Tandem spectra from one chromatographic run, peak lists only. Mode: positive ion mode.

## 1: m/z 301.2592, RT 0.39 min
# mz, rel. int.
128.1183, 11
174.1493, 100
175.1515, 11

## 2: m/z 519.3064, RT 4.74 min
# mz, rel. int.
105.0357, 6
121.0683, 5
171.1141, 3
251.1793, 5
261.1630, 29
267.1699, 5
277.1561, 7
279.1722, 21
280.1776, 4
295.1676, 100
296.1685, 18
297.1944, 3
313.1799, 4
321.1860, 5
355.1861, 17
356.1905, 4
383.2123, 4
401.2105, 8
443.2265, 4
461.2299, 17
462.2394, 5
519.3054, 24

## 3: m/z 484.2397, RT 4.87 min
# mz, rel. int.
133.1005, 5
159.1139, 4
297.1714, 6
299.1995, 11
335.1603, 100
336.1620, 24
337.1652, 4
395.1811, 87
396.1846, 23
397.1862, 4
422.2312, 6
423.2329, 5
482.2545, 7
484.2369, 92

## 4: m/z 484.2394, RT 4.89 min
# mz, rel. int.
124.0399, 4
133.1002, 9
297.1802, 4
299.1965, 10
300.2006, 4
335.1601, 100
336.1642, 23
395.1817, 89
395.2353, 4
396.1826, 22
422.2293, 6
423.2241, 5
482.2537, 12
484.2368, 95

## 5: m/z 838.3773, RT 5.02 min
# mz, rel. int.
105.0353, 15
124.0385, 11
178.0823, 4
260.1272, 3
277.1640, 5
295.1779, 8
355.1822, 6
373.2064, 4
418.1983, 13
436.2035, 4
478.2220, 7
479.2294, 6
520.2502, 4
538.2382, 5
539.2511, 7
556.2533, 10
599.2737, 5
661.2991, 4
720.2994, 43
721.3047, 17
722.3032, 7
780.3198, 100
780.4378, 4
781.3215, 46
782.3004, 4
782.3345, 5
836.0377, 7
838.3806, 35

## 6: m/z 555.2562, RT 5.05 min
# mz, rel. int.
395.1826, 12
495.2343, 100
496.2378, 27
553.2388, 4
555.2545, 49

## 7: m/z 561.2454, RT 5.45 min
# mz, rel. int.
293.1532, 7
335.1597, 23
336.1580, 6
353.1727, 58
354.1737, 9
413.1922, 100
414.1945, 28
415.2007, 4
561.2501, 19

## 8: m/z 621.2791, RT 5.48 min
# mz, rel. int.
335.1604, 19
336.1578, 3
353.1710, 49
354.1717, 11
413.1940, 100
414.1966, 26
561.2460, 40
562.2508, 9

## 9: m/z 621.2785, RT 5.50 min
# mz, rel. int.
293.1531, 4
335.1626, 17
353.1709, 45
354.1734, 11
413.1927, 100
414.1971, 24
415.1962, 5
561.2433, 26
562.2514, 10

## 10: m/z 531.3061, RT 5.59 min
# mz, rel. int.
105.0361, 26
107.0847, 11
123.0434, 10
123.1073, 11
130.1504, 9
131.0887, 10
133.0624, 12
133.0853, 10
168.0393, 9
173.1068, 12
211.1472, 16
263.1406, 12
267.1774, 10
285.1817, 28
295.1690, 100
297.1760, 10
298.1924, 14
309.1439, 16
313.1859, 25
327.1568, 14
355.1896, 28
389.1989, 15
390.2038, 23
453.2332, 24
454.2256, 13
471.2328, 43
472.2355, 33
531.3080, 51

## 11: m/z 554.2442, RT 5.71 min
# mz, rel. int.
311.1638, 4
333.1452, 11
365.1731, 7
393.1653, 80
394.1703, 17
395.1726, 3
453.1876, 100
454.1908, 30
455.1908, 3
554.2441, 61

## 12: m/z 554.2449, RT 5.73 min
# mz, rel. int.
311.1618, 4
333.1446, 10
365.1720, 7
393.1669, 64
394.1693, 15
453.1883, 100
454.1906, 27
455.1942, 4
554.2439, 59

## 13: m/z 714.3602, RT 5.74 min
# mz, rel. int.
83.0504, 6
106.0301, 20
107.0502, 10
124.0415, 52
131.0864, 5
166.0482, 6
242.2830, 8
279.1770, 16
281.1550, 6
293.1548, 7
298.1866, 5
315.1965, 6
353.1797, 7
357.1971, 6
420.2316, 11
453.1827, 6
462.2244, 6
480.2414, 9
554.2609, 14
554.2941, 18
555.2555, 6
596.2787, 9
597.2946, 6
614.2983, 7
646.2572, 6
656.3039, 100
657.3160, 29
714.3577, 92

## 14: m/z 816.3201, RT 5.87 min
# mz, rel. int.
105.0313, 1
106.0294, 1
124.0387, 2
146.0191, 1
146.0605, 1
147.0824, 1
175.0965, 1
295.1637, 1
499.1817, 2
634.2783, 1
734.3253, 2
735.3138, 1
756.3200, 2
757.3083, 1
772.3364, 1
816.3199, 100

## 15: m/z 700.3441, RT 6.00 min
# mz, rel. int.
124.0386, 41
237.1701, 3
251.1801, 7
269.1888, 4
279.1740, 40
280.1786, 6
297.1883, 15
298.1907, 9
339.1952, 14
399.2155, 12
400.2216, 4
402.2089, 7
417.2191, 4
420.2102, 9
462.2234, 10
480.2391, 5
495.2393, 18
496.2360, 4
522.2493, 16
523.2502, 5
540.2542, 8
555.2595, 35
556.2513, 8
582.2781, 5
642.2902, 100
643.2878, 34
644.2899, 7
645.2836, 4

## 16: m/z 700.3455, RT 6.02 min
# mz, rel. int.
106.0278, 4
124.0384, 42
124.0600, 5
166.1024, 4
237.1203, 5
251.1723, 4
261.1601, 5
269.1888, 8
279.1738, 35
280.1778, 10
297.1845, 12
298.1891, 6
339.1987, 14
340.1965, 4
399.2146, 19
402.2085, 6
410.2352, 4
420.2205, 4
480.2425, 5
495.2379, 7
522.2517, 9
523.2493, 4
555.2526, 14
556.2651, 4
582.2728, 8
642.2941, 100
643.2975, 43
644.2870, 7

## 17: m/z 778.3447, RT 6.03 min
# mz, rel. int.
105.0341, 62
106.0330, 14
124.0391, 34
249.1641, 13
267.1729, 27
277.1564, 55
295.1679, 100
296.1719, 26
313.1790, 47
314.1827, 11
337.1778, 34
338.1830, 12
355.1899, 52
356.1905, 12
373.2008, 17
397.1982, 32
415.2107, 35
416.2141, 15
418.2001, 18
436.2102, 23
457.2221, 25
475.2326, 16
517.2429, 16
518.2496, 13
536.2626, 16
699.3009, 14
718.3214, 22
778.3438, 14

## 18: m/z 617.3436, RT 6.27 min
# mz, rel. int.
83.0511, 13
105.0337, 17
124.0394, 53
125.0437, 4
247.1464, 4
265.1583, 6
275.1429, 7
293.1524, 100
294.1555, 14
295.1679, 7
311.1631, 8
313.1789, 18
314.1801, 3
331.1855, 5
381.2046, 5
393.2074, 15
394.2059, 3
435.2167, 4
495.2377, 30
496.2417, 8

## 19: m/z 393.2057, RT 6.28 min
# mz, rel. int.
83.0512, 71
149.0251, 5
159.0782, 7
161.0587, 8
169.0988, 5
211.1104, 5
223.1060, 10
232.1256, 7
237.1610, 7
247.1451, 30
248.1471, 5
250.1336, 5
251.1042, 5
260.1172, 10
265.1540, 21
265.1909, 5
266.1598, 9
275.1405, 36
276.1387, 9
278.1241, 6
293.1508, 100
294.1592, 26
295.1665, 10
311.1585, 6
333.1802, 5
365.2143, 8
375.1884, 8
393.2059, 20

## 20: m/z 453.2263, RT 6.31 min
# mz, rel. int.
83.0516, 16
237.1613, 3
247.1465, 5
265.1563, 10
275.1403, 12
276.1455, 3
293.1529, 100
294.1543, 19
295.1635, 3
311.1649, 6
365.2090, 3
393.2095, 3

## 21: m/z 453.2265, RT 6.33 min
# mz, rel. int.
83.0511, 18
247.1465, 6
265.1584, 11
275.1406, 14
276.1477, 4
293.1520, 100
294.1553, 24
311.1635, 4
353.1732, 5
365.2072, 5
393.2019, 6

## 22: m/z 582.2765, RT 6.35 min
# mz, rel. int.
193.0822, 39
194.0849, 5
225.1270, 3
265.1540, 3
293.1523, 7
294.1558, 3
311.1627, 7
333.1465, 6
351.1595, 4
393.1678, 16
411.1769, 48
412.1810, 14
421.1964, 4
433.1992, 22
434.2004, 5
481.2189, 100
482.2232, 31
483.2252, 5
493.2174, 18
494.2283, 6
523.2335, 8
582.2750, 53

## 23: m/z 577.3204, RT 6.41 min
# mz, rel. int.
83.0512, 12
223.1097, 3
235.1463, 3
247.1460, 4
251.1414, 4
263.1413, 9
265.1571, 13
266.1628, 4
275.1404, 9
283.1672, 4
293.1523, 100
294.1553, 21
295.1599, 3
311.1622, 17
353.1730, 12
381.2042, 9
393.2064, 11
394.2064, 3
441.2253, 4
501.2482, 3
517.2187, 12
519.2371, 3

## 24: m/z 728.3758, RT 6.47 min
# mz, rel. int.
106.0285, 5
124.0388, 25
126.0648, 5
161.0944, 8
225.1672, 5
279.1670, 9
279.1886, 7
297.1831, 30
367.2210, 5
385.2330, 5
420.2143, 14
438.2216, 9
462.2235, 6
480.2382, 8
485.2518, 7
508.2667, 10
568.2877, 13
569.2975, 6
606.2650, 8
610.3061, 17
611.3060, 8
628.3143, 11
665.2762, 6
666.2957, 8
670.3159, 100
671.3288, 42
672.3448, 5
728.3724, 61

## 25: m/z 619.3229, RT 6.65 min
# mz, rel. int.
83.0496, 15
173.0953, 29
197.1284, 11
201.0890, 15
211.1486, 10
213.1272, 22
233.1152, 9
239.1445, 10
241.1534, 12
251.1792, 10
263.1422, 12
269.1896, 46
279.1731, 51
293.1531, 14
297.1836, 100
297.2230, 9
315.1926, 50
339.2026, 9
349.1565, 15
357.2183, 12
357.2295, 14
385.2318, 18
397.2334, 13
403.2476, 15
427.2484, 9
429.2951, 9
445.2557, 60
545.3097, 65

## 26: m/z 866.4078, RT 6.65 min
# mz, rel. int.
105.0342, 14
124.0390, 12
277.1606, 9
295.1654, 16
296.1758, 6
355.1882, 6
400.2076, 4
418.2031, 10
478.2239, 7
496.2232, 6
506.2609, 4
566.2813, 5
583.2507, 5
584.2615, 6
584.2891, 7
626.2988, 11
626.3067, 10
627.2906, 4
688.3088, 4
748.3297, 41
749.3425, 12
750.3566, 4
750.3675, 6
808.3539, 100
809.3599, 46
810.3559, 11
810.3713, 10
866.4056, 31

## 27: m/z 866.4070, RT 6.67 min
# mz, rel. int.
105.0330, 12
124.0406, 16
277.1586, 9
295.1681, 17
296.1704, 5
313.1773, 4
355.1888, 5
400.1993, 6
418.2037, 10
436.2165, 5
478.2206, 12
479.2186, 4
548.2615, 6
566.2751, 8
584.2946, 5
600.2592, 5
608.2854, 5
626.2976, 14
627.2983, 5
660.2822, 4
688.3110, 6
688.3206, 8
748.3319, 36
749.3325, 22
808.3491, 100
809.3557, 55
810.3589, 11
866.4025, 32

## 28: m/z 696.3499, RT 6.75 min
# mz, rel. int.
87.0314, 5
106.0300, 6
107.0498, 7
128.9536, 6
146.0240, 9
166.0969, 5
221.0993, 5
235.1547, 8
263.1497, 26
265.1570, 6
266.1582, 5
283.1612, 14
285.1891, 5
293.1742, 8
351.1888, 8
416.1801, 7
418.1976, 6
483.2322, 7
578.2534, 6
578.2872, 5
580.3059, 5
606.2736, 7
629.2842, 5
636.2780, 7
638.2895, 24
639.3044, 6
694.3220, 100
696.3403, 6

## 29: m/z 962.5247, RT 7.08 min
# mz, rel. int.
295.1676, 13
313.1785, 100
314.1817, 16
395.2206, 3
473.2535, 18
474.2572, 5

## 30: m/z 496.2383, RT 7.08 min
# mz, rel. int.
123.0442, 3
307.1678, 4
335.1604, 33
336.1636, 9
395.1824, 86
396.1852, 24
397.1916, 3
435.2163, 17
436.2176, 3
496.2371, 100

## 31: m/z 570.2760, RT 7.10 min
# mz, rel. int.
85.0671, 5
149.0967, 3
191.1062, 5
239.1418, 3
409.1945, 12
410.2010, 3
509.2505, 100
510.2538, 35
511.2563, 7
570.2755, 10

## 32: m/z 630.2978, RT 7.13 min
# mz, rel. int.
333.1444, 3
421.1947, 4
509.2508, 50
510.2513, 14
511.2454, 4
569.2723, 100
570.2754, 32
571.2800, 8
628.3133, 3
630.2979, 23

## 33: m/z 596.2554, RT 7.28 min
# mz, rel. int.
193.1021, 4
207.1082, 4
249.1644, 11
265.1557, 7
293.1532, 6
347.1608, 6
353.1744, 4
375.1550, 12
393.1670, 8
407.1812, 4
435.1776, 46
436.1801, 13
495.1996, 100
496.2019, 28
497.2033, 4
535.2292, 13
536.2375, 5
596.2539, 41

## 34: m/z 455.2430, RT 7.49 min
# mz, rel. int.
107.0512, 9
145.0667, 5
173.0938, 7
219.1145, 5
221.0965, 6
221.1326, 8
232.1270, 5
233.1274, 11
235.1478, 12
247.1458, 19
249.1254, 8
251.1414, 22
263.1414, 78
264.1426, 16
265.1565, 39
266.1582, 6
275.1428, 23
281.1536, 16
282.1545, 4
283.1661, 7
293.1521, 100
294.1554, 20
311.1643, 10
351.1915, 9
367.1889, 16
381.2062, 31
382.2069, 7
455.2440, 6

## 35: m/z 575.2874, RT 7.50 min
# mz, rel. int.
173.0956, 14
221.1316, 12
223.1106, 8
223.1471, 14
233.1309, 7
235.1470, 21
237.1627, 6
247.1465, 14
249.1257, 5
251.1414, 24
263.1420, 49
264.1450, 11
265.1577, 47
266.1618, 10
275.1415, 13
281.1519, 13
283.1680, 19
293.1530, 100
294.1559, 22
311.1634, 33
312.1662, 7
325.1788, 6
353.1736, 23
354.1764, 5
367.1897, 13
381.2054, 15
441.2263, 6
515.2648, 8

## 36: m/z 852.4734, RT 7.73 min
# mz, rel. int.
337.1763, 12
437.2299, 100
438.2330, 32
439.2354, 6

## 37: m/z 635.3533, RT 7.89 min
# mz, rel. int.
124.0369, 17
161.0963, 18
187.1328, 11
189.1241, 14
213.1239, 14
217.1196, 12
225.1280, 12
227.1056, 16
229.1229, 15
229.1576, 22
239.1048, 12
239.1384, 13
249.1614, 20
253.1225, 11
253.1584, 16
267.1747, 48
277.1540, 22
285.1849, 41
286.1871, 16
295.1672, 68
313.1781, 78
355.1875, 17
373.1971, 39
415.2066, 14
517.2740, 100
518.2800, 14
573.2504, 30
574.2453, 17

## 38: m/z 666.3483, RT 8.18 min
# mz, rel. int.
173.0956, 6
175.1113, 100
176.1137, 16
245.1530, 58
246.1557, 8
253.1192, 4
253.1561, 4
263.1426, 5
265.1565, 11
281.1526, 5
283.1685, 9
293.1532, 33
294.1545, 7
311.1627, 26
312.1667, 4
325.1779, 4
353.1746, 9
353.2097, 4
381.2054, 17
382.2092, 6
399.2176, 12
400.2158, 4
441.2248, 8
442.2287, 4
469.2557, 16
470.2607, 4
529.2812, 30
530.2866, 6

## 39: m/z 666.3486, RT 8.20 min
# mz, rel. int.
173.0953, 8
175.1111, 100
176.1141, 13
223.1477, 4
245.1528, 56
246.1561, 9
247.1562, 3
251.1411, 4
253.1215, 3
263.1432, 6
265.1577, 15
283.1684, 8
293.1525, 26
294.1536, 7
311.1629, 22
312.1646, 4
353.1724, 7
353.2117, 3
381.2047, 20
382.2067, 6
399.2148, 10
400.2159, 3
441.2268, 13
469.2579, 18
470.2602, 6
529.2800, 30
530.2825, 10

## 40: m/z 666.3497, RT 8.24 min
# mz, rel. int.
173.0953, 7
175.1112, 100
176.1144, 13
245.1526, 57
246.1542, 9
247.1551, 3
251.1411, 5
253.1588, 4
263.1423, 6
265.1577, 11
283.1677, 9
293.1526, 28
294.1566, 7
311.1626, 22
312.1660, 5
353.1744, 7
353.2105, 4
381.2048, 21
382.2059, 5
399.2163, 10
400.2203, 3
441.2281, 12
442.2268, 3
469.2571, 19
470.2630, 6
501.2530, 3
529.2797, 33
530.2816, 11

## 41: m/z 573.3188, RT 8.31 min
# mz, rel. int.
105.0337, 54
107.0479, 18
121.1020, 10
133.1022, 9
177.0900, 12
185.0982, 15
201.1329, 10
203.1052, 10
225.1589, 14
239.1407, 9
243.1349, 10
253.1950, 32
277.1579, 15
281.1901, 74
282.1931, 14
289.2194, 13
295.1690, 70
299.2017, 100
300.2025, 31
313.1774, 40
313.2200, 10
314.1861, 9
317.2106, 24
373.2394, 19
391.2442, 17
433.2640, 10
453.2319, 9
537.2858, 36

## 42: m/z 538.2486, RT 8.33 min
# mz, rel. int.
173.0970, 5
251.1802, 4
267.1736, 8
295.1683, 7
317.1505, 3
327.1933, 8
349.1735, 12
350.1788, 3
377.1715, 32
378.1744, 8
395.1827, 11
437.1925, 100
438.1946, 24
439.2018, 6
477.2246, 41
478.2269, 15
538.2497, 67

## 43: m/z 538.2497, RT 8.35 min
# mz, rel. int.
173.0971, 4
267.1720, 9
295.1707, 4
327.1982, 5
335.1619, 4
349.1768, 12
377.1712, 29
378.1739, 7
395.1827, 7
437.1928, 100
438.1973, 30
439.2038, 5
477.2231, 42
478.2270, 14
538.2484, 64

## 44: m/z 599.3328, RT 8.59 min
# mz, rel. int.
105.0347, 33
133.1028, 8
157.0976, 8
161.1295, 10
163.1139, 7
175.1105, 9
175.1506, 10
193.1562, 7
201.1214, 7
203.1088, 7
211.1107, 9
211.1487, 8
219.1362, 10
225.1258, 8
225.1618, 11
253.1934, 43
271.2029, 21
281.1893, 96
282.1889, 10
299.1989, 100
300.2037, 16
317.2082, 8
341.2061, 10
359.2209, 9
393.2459, 10
421.2306, 17
481.2524, 7
523.2622, 12

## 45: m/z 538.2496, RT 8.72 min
# mz, rel. int.
173.0966, 3
267.1730, 8
295.1683, 10
317.1468, 3
327.1931, 5
349.1770, 9
357.1849, 3
377.1712, 27
378.1732, 8
395.1826, 7
437.1928, 100
438.1947, 27
439.1972, 5
477.2227, 32
478.2262, 9
538.2472, 54

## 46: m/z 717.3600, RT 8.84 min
# mz, rel. int.
105.0333, 6
119.0862, 4
150.1000, 4
171.1177, 8
175.1103, 6
227.1378, 4
244.1410, 4
251.1791, 5
253.1485, 5
255.1772, 6
279.1775, 18
280.1873, 5
281.1425, 4
285.1825, 6
295.1669, 12
296.1696, 4
297.1852, 20
313.1819, 5
357.2032, 18
358.2025, 5
399.2213, 5
417.2274, 100
418.2305, 25
420.2209, 4
551.2633, 5
657.3378, 8
657.3748, 4
658.3558, 5

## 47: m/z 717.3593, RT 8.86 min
# mz, rel. int.
111.0811, 3
125.0448, 3
133.1026, 7
157.1009, 5
173.1001, 4
198.0994, 3
199.1080, 4
201.1233, 4
209.1126, 6
213.1227, 4
223.1481, 4
237.1606, 4
239.1532, 4
269.1901, 10
279.1703, 8
295.1706, 14
296.1696, 4
297.1847, 24
299.1891, 4
321.1877, 4
339.1974, 4
357.2033, 22
358.2192, 9
399.2155, 7
417.2251, 100
418.2283, 13
435.2147, 4
657.3322, 4

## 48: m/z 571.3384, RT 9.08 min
# mz, rel. int.
83.0521, 24
145.0987, 11
161.0939, 24
200.1151, 11
211.1102, 19
223.1083, 12
235.1079, 15
249.1638, 14
253.1208, 23
253.1507, 13
255.1375, 11
267.1721, 65
277.1535, 31
285.1805, 17
285.1897, 24
295.1671, 100
296.1709, 12
297.1882, 12
313.1776, 79
314.1750, 17
335.1676, 38
353.1743, 14
377.2145, 14
395.1842, 50
395.2147, 21
396.2033, 25
495.2704, 15
569.2475, 25

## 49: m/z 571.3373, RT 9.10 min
# mz, rel. int.
83.0504, 21
133.0864, 13
149.0957, 13
171.1179, 23
197.1300, 18
215.1414, 13
225.1235, 24
239.1808, 13
253.1339, 11
267.1737, 38
268.1785, 12
277.1554, 55
285.1813, 37
295.1709, 100
296.1744, 20
313.1786, 46
314.1936, 12
335.1668, 27
336.1642, 19
371.2286, 17
377.2139, 27
395.1791, 65
395.2319, 40
396.2028, 31
495.2917, 19
509.2517, 15
514.2946, 13
569.2473, 82

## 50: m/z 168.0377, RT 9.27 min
# mz, rel. int.
82.0264, 10
82.0390, 8
84.9651, 8
100.0382, 9
105.0682, 9
109.0415, 9
109.0747, 11
123.0808, 13
125.0866, 31
126.0625, 10
127.0442, 13
127.0957, 11
135.0717, 5
137.0518, 11
150.1252, 9
151.0096, 100
151.0975, 28
152.0775, 9
168.0350, 28

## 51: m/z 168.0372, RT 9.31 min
# mz, rel. int.
97.0763, 4
110.9720, 11
116.1037, 7
125.0891, 9
126.0759, 8
126.1005, 6
127.0868, 7
151.0090, 100
151.0975, 39
151.1230, 5
152.0138, 11
153.0842, 3
168.0354, 39

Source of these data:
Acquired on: Maxis II q-TOF
Preparation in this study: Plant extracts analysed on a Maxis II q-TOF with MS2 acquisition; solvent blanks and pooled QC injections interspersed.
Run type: pooled QC
Title: Various plant parts
